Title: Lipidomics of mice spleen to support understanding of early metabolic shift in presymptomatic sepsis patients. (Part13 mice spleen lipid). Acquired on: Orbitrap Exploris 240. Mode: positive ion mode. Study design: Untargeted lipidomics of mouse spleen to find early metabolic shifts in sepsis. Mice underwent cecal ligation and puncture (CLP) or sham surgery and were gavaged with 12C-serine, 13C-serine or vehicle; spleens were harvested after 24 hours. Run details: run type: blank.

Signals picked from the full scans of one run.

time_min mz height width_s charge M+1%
3.41 571.931 4.9e4 25 - -
3.42 753.064 6.6e4 35 - -
3.42 663.167 5.9e4 51 3 66
3.42 527.404 5.6e4 88 2 80
3.42 593.944 5.2e4 53 - -
3.42 736.542 5.2e4 9 - -
3.44 488.301 1.7e5 5 - -
3.44 371.101 1.1e5 5 1 25
3.44 478.178 7.5e4 3 - -
3.44 1006.719 6.9e4 57 - -
3.44 810.604 6.2e4 36 2 107
3.45 615.455 9.2e4 72 - -
3.45 623.804 7.1e4 11 - -
3.45 927.190 5.8e4 45 - -
3.46 695.023 4.9e4 35 - -
3.49 674.288 1.4e5 5 1 31
3.49 725.522 4.6e4 56 - -
3.50 747.377 8.6e4 7 1 46
3.50 723.542 6.8e4 31 1 37
3.50 869.649 4.7e4 45 - -
3.51 854.209 6.7e4 3 1 75
3.51 439.382 6.1e4 50 - -
3.51 984.730 5.6e4 61 - -
3.55 592.420 6.7e4 3 - -
3.56 1043.273 5.6e4 64 - -
3.57 566.176 1.1e5 4 1 43
3.58 720.540 1.1e5 49 - -
3.58 574.433 5.6e4 52 - -
3.58 670.206 5.6e4 4 1 38
3.61 781.584 7.3e4 45 - -
3.64 1013.751 6.6e4 51 - -
3.65 1072.295 5.7e4 61 - -
3.66 312.326 1.2e5 4 1 18
3.69 762.180 9.3e4 10 1 67
3.71 566.176 8.9e4 4 1 45
3.71 643.151 7.5e4 39 - -
3.71 549.149 5.9e4 3 - -
3.71 760.237 4.6e4 41 - -
3.72 662.498 9.4e4 23 3 136
3.72 995.234 8.8e4 3 - -
3.72 604.456 5.8e4 7 3 125
3.72 681.997 4.8e4 65 - -
3.74 739.887 1.1e5 64 3 141
3.74 703.507 6.3e4 24 - -
3.74 615.958 6.1e4 48 - -
3.74 734.527 5.9e4 30 - -
3.74 1007.724 5.2e4 57 - -
3.74 340.394 5.0e4 64 - -
3.74 779.586 5.0e4 27 - -
3.74 643.819 4.9e4 12 - -
3.74 464.431 4.9e4 40 - -
3.74 772.614 4.7e4 9 - -
3.74 687.507 4.7e4 19 - -
3.75 723.143 1.7e5 4 1 72
3.75 720.874 1.3e5 59 3 66
3.75 445.120 1.3e5 5 - -
3.75 701.193 1.2e5 17 3 104
3.75 744.263 1.2e5 4 1 58
3.75 779.251 1.1e5 51 - -
3.75 371.101 1.0e5 5 1 39
3.75 637.468 8.6e4 42 - -
3.75 869.148 7.8e4 47 - -
3.75 985.232 7.4e4 55 - -
3.75 477.301 7.4e4 10 - -
3.75 446.121 6.7e4 3 - -
3.75 840.127 6.4e4 32 2 82
3.76 758.276 1.8e5 5 1 59
3.76 667.176 1.2e5 4 1 54
3.76 759.234 1.1e5 21 - -
3.76 549.416 1.0e5 21 - -
3.76 681.845 9.1e4 37 3 104
3.76 955.709 9.1e4 23 1 52
3.76 624.138 8.1e4 13 - -
3.76 685.188 7.9e4 3 1 71
3.76 707.170 6.8e4 4 - -
3.76 223.064 6.6e4 5 - -
3.76 708.170 6.5e4 3 - -
3.76 585.109 5.9e4 13 - -
3.76 1042.772 5.4e4 56 - -
3.77 533.280 9.6e4 71 - -
3.77 1071.793 5.5e4 48 1 70
3.77 505.390 4.9e4 67 2 99
3.78 897.668 6.4e4 52 - -
3.78 637.970 6.4e4 26 - -
3.78 807.244 5.9e4 6 - -
3.78 808.241 5.3e4 5 - -
3.79 341.353 8.0e4 4 - -
3.79 806.243 7.0e4 7 - -
3.80 571.429 8.5e4 45 - -
3.82 759.569 1.2e5 64 3 70
3.83 690.500 6.6e4 73 - -
3.86 612.163 9.3e4 3 1 60
3.94 593.443 7.3e4 80 - -
3.94 360.324 5.3e4 5 - -
3.99 1100.814 5.1e4 39 - -
4.01 492.405 8.2e4 23 1 41
4.02 1101.316 5.7e4 35 - -
4.05 419.316 8.5e4 44 - -
4.05 1129.834 4.9e4 27 - -
4.07 736.543 1.9e5 4 1 59
